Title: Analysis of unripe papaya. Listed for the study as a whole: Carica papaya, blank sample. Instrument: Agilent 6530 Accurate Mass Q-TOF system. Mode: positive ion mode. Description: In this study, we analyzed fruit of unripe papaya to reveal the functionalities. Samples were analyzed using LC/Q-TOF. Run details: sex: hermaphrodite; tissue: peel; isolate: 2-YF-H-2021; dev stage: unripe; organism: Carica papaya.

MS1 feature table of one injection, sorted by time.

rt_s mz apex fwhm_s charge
1649 59.057 1.4e3 6 -
1650 228.197 1.4e3 3 -
1651 230.247 1.6e3 9 -
1651 130.158 1.3e3 5 -
1652 182.978 1.2e3 2 -
1653 252.124 1.3e3 3 -
1653 182.974 1.3e3 9 -
1654 256.224 1.2e3 1 -
1654 322.222 2.3e3 5 -
1656 182.976 1.4e3 6 -
1656 256.227 1.4e3 9 -
1658 59.057 1.5e3 27 -
1660 158.968 2.4e3 19 -
1661 274.274 1.4e3 5 -
1662 219.195 2.3e3 5 -
1663 107.070 1.5e3 5 -
1663 59.055 1.5e3 2 -
1664 924.015 2.3e3 21 -
1665 230.248 1.6e3 11 -
1665 182.977 1.5e3 1 -
1667 158.967 2.3e3 4 -
1668 182.977 1.3e3 2 -
1668 694.141 1.5e3 21 -
1669 163.129 1.6e3 6 -
1669 453.167 2.0e3 5 -
1670 446.251 2.3e3 5 -
1670 281.137 1.3e3 5 -
1671 119.085 2.2e3 5 -
1671 437.192 2.9e3 5 -
1673 230.246 1.4e3 10 -
1673 131.930 1.5e3 39 -
1673 103.956 1.2e3 8 -
1674 694.144 1.1e3 2 -
1675 239.130 2.7e3 2 -
1676 158.969 2.3e3 9 -
1676 158.081 1.5e3 13 -
1677 182.974 1.4e3 9 -
1678 185.095 1.2e3 3 -
1679 228.195 1.6e3 36 -
1680 130.159 1.3e3 27 -
1680 158.965 2.0e3 3 -
1680 59.059 1.2e3 3 -
1680 158.970 2.1e3 2 -
1681 408.306 1.1e3 10 -
1683 239.135 2.6e3 3 -
1683 59.059 1.3e3 4 -
1684 184.003 1.2e3 4 -
1684 69.070 1.6e3 7 -
1685 163.131 1.8e3 22 -
1685 59.056 1.3e3 4 -
1685 158.082 1.2e3 4 -
1685 130.156 1.5e3 4 -
1687 228.195 1.5e3 21 -
1687 182.973 1.4e3 4 -
1688 59.059 1.6e3 5 -
1689 158.152 1.2e3 8 -
1689 924.021 1.7e3 1 -
1689 163.133 1.6e3 2 -
1689 59.057 1.3e3 2 -
1692 244.226 1.9e3 7 -
1694 924.015 2.1e3 8 -
1696 694.141 1.3e3 20 -
1697 59.057 1.4e3 5 -
1697 163.131 1.8e3 14 -
1699 182.971 1.1e3 2 -
1699 158.968 2.3e3 38 -
1701 924.013 1.7e3 2 -
1704 59.057 1.4e3 6 -
1705 158.081 1.2e3 19 -
1707 59.059 1.5e3 4 -
1707 228.195 1.5e3 19 -
1707 140.958 1.3e3 11 -
1708 182.972 1.3e3 5 -
1708 185.099 1.3e3 4 -
1709 182.976 1.3e3 3 -
1711 131.930 1.4e3 61 -
1711 103.955 1.3e3 9 -
1712 158.152 1.2e3 10 -
1714 183.080 1.2e3 1 -
1715 185.094 1.3e3 2 -
1715 199.166 1.3e3 3 -
1717 694.141 1.3e3 11 -
1717 163.131 1.6e3 16 -
1718 185.098 1.5e3 7 -
1719 239.129 2.9e3 58 -
1719 227.169 1.3e3 4 -
1719 230.246 1.6e3 13 -
1720 158.081 1.3e3 24 -
1721 182.976 1.2e3 5 -
1721 748.031 1.3e3 2 -
1723 129.127 1.7e3 8 -
1723 158.969 1.7e3 1 -
1724 228.195 1.7e3 26 -
1725 158.152 1.2e3 12 -
1725 274.272 1.2e3 15 -
1726 258.279 1.3e3 7 -
1728 415.210 1.5e3 6 -
1730 59.058 1.8e3 27 -
1730 237.116 1.7e3 3 -
1732 237.111 2.0e3 4 -
